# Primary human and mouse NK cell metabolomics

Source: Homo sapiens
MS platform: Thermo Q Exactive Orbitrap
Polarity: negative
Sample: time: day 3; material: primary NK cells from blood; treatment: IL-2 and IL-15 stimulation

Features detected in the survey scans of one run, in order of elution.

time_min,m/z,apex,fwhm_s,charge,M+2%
12.21,407.152,2.0e4,14,-,-
12.21,435.167,2.0e4,17,-,-
12.21,475.160,1.8e4,17,-,-
12.21,89.041,1.8e4,312,-,-
12.21,347.068,1.6e4,13,-,-
12.21,196.082,1.6e4,17,-,-
12.21,175.060,1.6e4,67,-,-
12.21,429.133,1.6e4,17,-,-
12.21,287.051,1.4e4,24,-,-
12.21,260.128,1.2e4,47,-,-
12.21,269.247,1.2e4,229,-,-
12.21,78.965,1.1e4,282,-,-
12.21,125.095,1.1e4,96,-,-
12.21,269.102,1.1e4,137,-,-
12.21,111.043,1.1e4,299,-,-
12.21,116.078,1.0e4,86,-,-
12.21,156.011,1.0e4,239,-,-
12.27,413.159,9.5e4,27,-,-
12.27,295.032,4.9e4,30,-,-
12.27,431.157,3.7e4,24,-,-
12.27,174.953,2.9e4,95,-,-
12.27,497.143,2.7e4,24,-,-
12.27,216.122,2.0e4,33,-,-
12.27,365.190,2.0e4,24,-,-
12.27,221.153,2.0e4,231,-,-
12.27,558.238,1.9e4,20,-,-
12.27,71.012,1.8e4,141,-,-
12.27,329.070,1.7e4,24,-,-
12.27,261.057,1.6e4,24,-,-
12.27,273.075,1.6e4,24,-,-
12.27,199.060,1.6e4,249,-,-
12.27,244.077,1.5e4,20,-,-
12.27,409.093,1.4e4,27,-,-
12.27,235.065,1.4e4,24,-,-
12.27,407.046,1.4e4,20,-,-
12.27,226.107,1.4e4,92,-,-
12.27,105.934,1.2e4,64,-,-
12.27,291.085,1.1e4,20,-,-
12.27,269.053,1.0e4,20,-,-
12.27,155.081,9.9e3,198,-,-
12.27,84.007,9.8e3,140,-,-
12.27,194.081,9.5e3,72,-,-
12.33,301.049,1.3e5,20,-,-
12.33,253.075,9.5e4,30,-,-
12.33,362.146,6.6e4,33,-,-
12.33,319.047,5.5e4,20,-,-
12.33,173.956,4.9e4,95,-,-
12.33,315.043,3.8e4,30,-,-
12.33,279.067,3.4e4,30,-,-
12.33,262.076,3.2e4,30,-,-
12.33,384.128,3.1e4,30,-,-
12.33,335.024,2.9e4,34,-,-
12.33,315.032,2.1e4,30,-,-
12.33,131.070,1.5e4,51,-,-
12.33,222.096,1.4e4,27,-,-
12.33,406.159,1.4e4,24,-,-
12.33,255.073,1.3e4,24,-,-
12.33,187.060,1.2e4,226,-,-
12.39,341.041,3.8e4,20,-,-
12.39,155.945,3.4e4,143,-,-
12.39,337.025,2.1e4,17,-,-
12.39,407.013,2.0e4,13,-,-
12.39,284.070,1.9e4,30,-,-
12.39,317.022,1.8e4,34,-,-
12.39,359.038,1.5e4,34,-,-
12.39,302.068,1.2e4,17,-,-
12.39,166.059,1.1e4,140,-,-
12.44,292.890,8.0e3,51,-,-
12.44,123.044,6.1e3,27,-,-
12.49,110.023,5.9e4,17,-,-
12.49,136.941,4.8e4,106,-,-
12.49,136.990,9.5e3,185,-,-
12.49,154.049,7.8e3,130,-,-
12.55,272.882,1.6e5,177,-,-
12.55,364.024,1.0e5,17,-,-
12.55,273.882,3.7e4,177,-,-
12.55,350.858,1.7e4,37,-,-
12.55,185.941,9.7e3,130,-,-
12.55,129.999,6.7e3,127,-,-
12.55,259.919,6.7e3,110,-,-
12.61,219.938,9.6e3,120,-,-
12.61,264.003,7.8e3,24,-,-
12.61,145.948,7.2e3,76,-,-
12.61,197.901,6.5e3,24,-,-
12.67,213.000,1.3e4,86,-,-
12.67,266.037,7.9e3,120,-,-
12.72,136.941,5.0e4,13,-,-
12.72,286.012,1.6e4,130,-,-
12.72,76.990,1.4e4,262,-,-
12.72,116.923,1.2e4,76,-,-
12.72,152.969,7.6e3,107,-,-
12.78,148.960,3.3e4,137,-,-
12.78,136.948,2.5e4,140,-,-
12.78,320.894,1.9e4,134,-,-
12.78,192.918,1.7e4,134,-,-
12.78,298.912,1.5e4,134,-,-
12.78,166.045,1.2e4,34,-,-
12.78,152.925,1.1e4,124,-,-
12.78,134.980,9.4e3,120,-,-
12.78,297.045,5.9e3,51,-,-
